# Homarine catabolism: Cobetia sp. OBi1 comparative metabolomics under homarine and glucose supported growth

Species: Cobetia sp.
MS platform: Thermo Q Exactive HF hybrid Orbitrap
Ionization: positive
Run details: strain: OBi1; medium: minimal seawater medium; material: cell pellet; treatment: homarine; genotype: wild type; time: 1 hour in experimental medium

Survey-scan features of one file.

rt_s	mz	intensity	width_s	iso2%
450	354.052	5.0e4	40	-
450	241.155	3.3e4	171	-
450	125.082	2.9e4	154	-
450	170.101	2.2e4	8	-
450	116.144	1.8e4	187	-
450	185.165	1.1e4	89	-
450	438.380	9.4e3	66	-
451	106.053	5.4e4	33	-
451	157.170	2.8e4	82	-
451	144.081	2.2e4	25	-
451	415.212	1.7e4	20	-
451	126.066	1.3e4	19	-
451	318.301	1.3e4	103	-
451	124.027	1.2e4	7	-
452	123.998	1.7e4	10	-
452	140.011	1.4e4	55	-
452	239.149	1.1e4	12	-
452	159.092	5.2e4	22	-
452	124.173	1.7e4	10	-
452	262.238	1.3e4	107	-
452	111.081	1.1e4	93	-
452	189.135	1.1e4	25	-
452	104.108	1.0e4	22	-
452	258.280	9.5e3	60	-
452	215.139	9.1e3	12	-
453	191.090	6.7e4	20	-
453	146.060	3.3e4	23	-
453	396.395	2.2e4	42	-
453	432.239	1.3e4	78	-
453	140.035	1.3e4	5	-
453	127.123	1.3e4	63	-
453	291.273	1.0e4	44	-
453	213.093	9.7e3	6	-
454	721.506	8.7e3	10	-
455	157.061	3.0e4	18	-
455	112.112	2.2e4	77	-
455	227.079	1.5e4	17	-
456	186.197	1.3e4	93	-
456	91.042	1.2e4	111	-
456	174.185	8.9e3	7	-
456	493.328	8.2e3	20	-
457	152.057	7.7e4	19	-
457	223.097	6.1e4	189	-
457	520.356	1.6e4	48	-
457	336.327	1.0e4	38	-
457	148.040	9.8e3	19	-
457	88.088	8.3e3	8	-
457	139.095	7.9e3	4	-
458	187.037	5.4e4	15	-
458	268.104	3.4e4	28	-
458	123.081	1.6e4	6	-
458	109.102	1.3e4	106	-
458	163.076	1.3e4	100	-
458	243.207	8.9e3	27	-
458	371.327	8.7e3	19	-
458	425.026	8.5e3	24	-
458	172.110	8.2e3	11	-
459	232.095	2.7e4	12	-
459	209.019	1.9e4	14	-
459	154.027	1.4e4	17	-
459	269.089	1.3e4	22	-
459	610.700	1.1e4	28	-
459	315.846	9.6e3	30	-
459	559.821	9.5e3	26	-
459	394.353	9.0e3	28	-
460	113.000	5.3e4	15	-
460	168.123	1.0e4	42	-
460	154.123	7.8e3	26	-
462	137.046	4.1e4	20	-
462	123.081	1.2e4	5	-
463	273.077	7.9e3	15	-
464	310.890	2.6e4	23	-
465	124.087	5.6e4	145	-
465	141.114	2.8e4	93	-
465	141.034	2.4e4	18	-
465	365.915	1.0e4	33	-
465	208.170	8.9e3	47	-
465	608.702	8.5e3	13	-
465	166.087	8.4e3	14	-
465	363.917	8.3e3	29	-
465	133.105	8.0e3	41	-
465	198.113	8.0e3	8	-
467	138.137	6.4e4	21	-
467	116.985	2.1e4	21	-
467	114.987	1.8e4	28	-
467	508.792	1.3e4	28	-
467	224.100	8.9e3	29	-
467	317.844	8.3e3	18	-
468	153.066	2.7e4	18	-
468	607.743	2.0e4	26	-
468	166.050	1.4e4	74	-
468	88.088	8.1e3	7	-
469	93.138	5.8e4	26	-
469	92.132	1.6e4	21	-
470	220.118	3.8e4	24	-
470	605.745	2.8e4	25	-
470	137.130	1.7e4	20	-
470	612.698	8.9e3	22	-
470	279.020	7.8e3	45	-
471	609.741	1.0e4	25	-
471	165.139	9.7e3	41	-
471	561.818	9.1e3	25	-
472	312.888	2.1e4	29	-
472	123.081	1.5e4	6	-
472	447.348	1.0e4	37	-
474	603.747	2.3e4	26	-
474	506.794	1.2e4	26	-
475	98.061	7.2e4	28	-
475	120.081	1.3e4	16	-
475	148.112	1.1e4	38	-
475	156.139	9.9e3	46	-
475	332.186	9.7e3	21	-
475	179.064	8.3e3	16	-
476	96.056	5.9e4	10	-
476	120.056	3.9e4	16	-
476	106.066	2.0e4	21	-
476	133.064	1.5e4	6	-
476	123.080	1.2e4	15	-
476	136.076	9.0e3	47	-
476	150.092	8.4e3	6	-
476	136.022	8.0e3	28	-
478	126.053	1.4e4	73	-
478	536.166	8.7e3	32	-
478	130.123	8.2e3	17	-
479	197.040	5.6e4	55	-
479	124.112	1.1e4	27	-
479	183.169	1.0e4	87	-
479	164.137	8.4e3	21	-
479	121.101	7.8e3	9	-
480	140.126	3.0e4	185	-
480	229.200	1.3e4	95	-
480	391.961	9.6e3	42	-
480	85.040	8.6e3	24	-
480	198.113	8.0e3	20	-
483	114.105	1.1e4	96	-
483	210.059	8.2e3	23	-
483	146.081	8.2e3	16	-
484	168.158	1.0e4	88	-
484	189.135	9.0e3	19	-
484	147.081	8.2e3	8	-
484	99.100	7.9e3	21	-
488	75.094	1.1e4	94	-
489	243.207	9.0e3	47	-
490	183.150	1.4e4	96	-
490	141.066	1.4e4	21	-
490	160.097	9.1e3	54	-
491	182.165	8.9e4	163	-
491	199.038	5.9e4	56	-
491	207.018	2.8e4	133	-
491	158.081	1.8e4	70	-
491	267.155	1.5e4	28	-
491	159.077	1.4e4	17	-
491	117.066	1.3e4	87	-
491	145.979	1.2e4	46	-
491	186.076	1.2e4	43	-
491	114.067	1.1e4	92	-
491	186.953	1.0e4	45	-
491	260.151	8.2e3	15	-
492	222.097	1.7e4	38	-
492	140.871	1.6e4	29	-
492	123.081	1.5e4	15	-
492	367.983	1.0e4	9	-
492	150.113	1.0e4	35	-
492	220.170	9.8e3	36	-
492	302.146	9.5e3	13	-
492	270.148	8.2e3	12	-
493	487.179	6.5e4	11	-
493	106.053	3.9e4	16	-
493	204.087	2.4e4	47	-
493	120.091	1.9e4	91	-
493	151.012	1.5e4	18	-
493	164.092	1.3e4	56	-
493	337.983	1.2e4	30	-
493	369.981	1.0e4	12	-
493	164.137	8.7e3	7	-
493	360.181	8.3e3	35	-
494	236.074	1.4e4	57	-
494	128.054	1.3e4	43	-
494	180.982	1.1e4	60	-
494	477.163	1.0e4	8	-
494	166.059	9.3e3	44	-
494	245.090	8.4e3	8	-
495	282.049	1.8e4	14	-
495	94.041	1.0e4	13	-
495	721.507	8.3e3	13	-
496	455.181	1.7e4	12	-
496	335.986	1.3e4	29	-
497	123.041	3.9e4	54	-
497	113.048	1.6e4	11	-
497	107.090	1.1e4	15	-
497	709.515	9.1e3	26	-
497	396.917	8.9e3	24	-
497	357.968	8.4e3	17	-
497	63.064	8.1e3	25	-
498	124.898	6.1e4	42	-
498	180.045	1.8e4	30	-
498	136.971	1.7e4	63	-
498	123.081	1.3e4	6	-
498	226.054	8.9e3	27	-
498	109.082	8.8e3	10	-
498	121.102	8.5e3	7	-
499	167.155	8.4e4	110	-
499	126.896	5.8e4	46	-
499	139.018	4.9e4	74	-
499	164.067	4.7e4	96	-
499	210.197	3.8e4	106	-
499	139.988	1.9e4	124	-
499	289.097	1.2e4	8	-
499	194.998	1.1e4	95	-
499	420.122	1.0e4	9	-
499	395.142	9.0e3	6	-
499	117.139	8.6e3	35	-
500	398.140	8.2e4	10	-
500	106.075	9.2e3	32	-
500	332.186	8.5e3	9	-
501	144.102	1.1e4	79	-
501	384.403	1.1e4	27	-
501	97.992	9.8e3	52	-
502	162.113	2.6e4	17	-
502	209.013	1.7e4	54	-
502	171.049	1.3e4	69	-
502	122.547	8.5e3	14	-
502	151.087	8.5e3	51	-
503	123.080	1.4e4	12	-
503	227.418	1.0e4	7	-
503	198.113	1.0e4	5	-
503	189.135	9.5e3	16	-
504	174.039	6.5e4	15	-
504	150.027	1.7e4	85	-
504	235.081	1.3e4	41	-
504	388.124	1.2e4	10	-
504	151.097	1.2e4	86	-
504	255.120	1.2e4	12	-
504	190.013	9.8e3	9	-
504	423.183	9.3e3	30	-
505	154.051	8.4e4	19	-
505	331.083	6.8e4	11	-
505	276.128	5.0e4	12	-
505	309.101	4.7e4	12	-
505	127.140	3.5e4	28	-
505	213.107	2.3e4	16	-
505	243.155	2.1e4	15	-
505	176.039	1.3e4	16	-
505	280.943	1.0e4	9	-
505	278.945	9.2e3	8	-
505	164.971	9.0e3	13	-
505	139.095	8.2e3	30	-
505	130.123	7.8e3	13	-
506	193.010	8.3e4	16	-
506	258.118	8.1e4	17	-
506	113.033	7.9e4	17	-
506	153.054	2.3e4	18	-
506	218.063	1.9e4	15	-
506	131.043	1.8e4	20	-
506	328.086	1.5e4	12	-
506	138.969	1.5e4	43	-
506	146.093	1.3e4	17	-
506	107.071	1.2e4	100	-
506	115.095	1.1e4	87	-
506	315.159	1.0e4	37	-
506	482.406	9.8e3	25	-
506	82.946	9.4e3	37	-
506	280.184	8.9e3	10	-
507	177.055	6.3e4	195	-
507	125.131	5.4e4	30	-
507	153.041	2.0e4	18	-
507	110.035	1.1e4	15	-
507	135.030	1.1e4	16	-
507	306.104	1.1e4	10	-
507	333.169	1.0e4	14	-
507	67.042	8.4e3	17	-
508	153.060	6.3e4	16	-
508	106.053	4.0e4	33	-
508	277.200	2.8e4	133	-
508	216.107	2.7e4	16	-
508	242.123	2.6e4	15	-
508	117.114	2.0e4	23	-
508	133.064	1.7e4	47	-
508	119.084	1.5e4	76	-
508	137.044	1.4e4	17	-
508	366.142	1.2e4	12	-
508	289.176	1.2e4	80	-
508	186.060	1.1e4	19	-
508	232.095	1.0e4	19	-
509	123.081	1.5e4	13	-
509	157.042	7.9e3	10	-
510	197.115	4.0e4	15	-
510	185.076	1.7e4	19	-
510	226.108	1.6e4	88	-
510	226.129	1.4e4	14	-
510	79.125	1.3e4	26	-
511	190.050	4.1e4	189	-
511	153.090	3.9e4	26	-
511	148.097	2.7e4	16	-
511	228.144	2.6e4	17	-
511	220.134	1.8e4	95	-
511	203.053	1.6e4	32	-
511	170.065	1.4e4	14	-
511	244.191	1.2e4	56	-
511	209.019	1.1e4	23	-
511	166.098	1.0e4	20	-
511	171.138	1.0e4	88	-
511	313.176	9.4e3	12	-
511	85.040	8.6e3	9	-
511	134.081	8.6e3	13	-
512	158.154	3.2e4	52	-
512	244.118	1.8e4	90	-
512	155.087	1.4e4	20	-
512	336.327	1.0e4	50	-
512	180.088	8.8e3	15	-
512	116.985	8.2e3	21	-
512	139.087	8.1e3	12	-
513	86.084	1.1e4	98	-
513	180.102	9.4e3	23	-
514	167.070	1.5e4	13	-
515	198.098	2.8e4	30	-
515	98.985	1.7e4	94	-
515	763.009	1.0e4	14	-
515	128.144	9.9e3	26	-
515	447.348	8.9e3	16	-
515	227.417	8.8e3	9	-
515	97.051	8.8e3	10	-
516	223.977	3.1e4	174	-
516	198.149	8.6e3	36	-
517	339.346	2.4e4	90	-
517	188.054	2.2e4	15	-
517	284.134	1.3e4	13	-
517	425.125	8.5e3	7	-
517	520.356	8.4e3	13	-
518	139.050	5.7e4	20	-
518	757.018	3.6e4	21	-
518	257.154	3.1e4	23	-
518	759.015	3.1e4	20	-
518	755.021	2.7e4	20	-
518	164.057	1.7e4	18	-
518	256.264	1.4e4	56	-
518	140.057	1.2e4	85	-
518	152.069	9.8e3	6	-
518	114.987	9.5e3	16	-
518	196.081	9.2e3	29	-
519	228.196	7.1e4	197	-
519	220.118	4.8e4	13	-
519	198.124	2.3e4	27	-
519	753.023	1.3e4	18	-
519	145.080	1.1e4	74	-
519	251.985	9.8e3	19	-
519	341.175	9.6e3	9	-
520	380.067	2.0e4	12	-
520	137.108	1.3e4	92	-
520	123.100	9.6e3	14	-
520	122.547	9.1e3	20	-
520	279.020	8.0e3	20	-
521	288.254	8.4e3	26	-
522	123.081	1.4e4	9	-
522	131.084	1.0e4	7	-
522	168.123	8.2e3	24	-
522	473.265	8.0e3	13	-
524	761.012	2.1e4	21	-
524	182.191	1.8e4	56	-
525	80.948	2.4e4	39	-
525	85.085	2.1e4	16	-
525	313.984	8.6e3	7	-
528	120.066	9.2e3	21	-
529	181.015	1.0e4	6	-
530	71.050	8.3e3	19	-
531	580.570	8.6e3	11	-
532	123.080	1.2e4	22	-
533	133.064	1.5e4	24	-
533	164.136	1.0e4	22	-
533	482.406	8.6e3	7	-
533	178.058	8.0e3	19	-
534	228.207	9.1e3	23	-
535	672.279	4.1e4	26	-
535	336.643	1.9e4	19	-
536	208.170	1.0e4	26	-
536	228.233	9.6e3	12	-
536	68.050	9.1e3	19	-
536	156.138	8.7e3	37	-
536	209.988	8.0e3	17	-
536	186.186	8.0e3	8	-
539	122.072	4.5e4	18	-
539	93.022	2.4e4	20	-
539	579.572	1.2e4	23	-
539	555.536	1.1e4	10	-
539	171.186	9.5e3	36	-
541	122.547	1.1e4	10	-
541	152.071	8.4e3	24	-
542	209.043	3.7e4	17	-
542	536.166	8.6e3	6	-
543	176.092	3.1e4	16	-
543	227.414	1.2e4	28	-
543	313.984	1.1e4	8	-
543	172.153	1.0e4	34	-
543	291.273	1.0e4	22	-
543	233.112	8.6e3	23	-
543	120.096	2.8e4	12	-
543	75.097	1.3e4	12	-
543	438.380	8.1e3	7	-
544	76.103	4.2e4	15	-
544	168.123	1.0e4	10	-
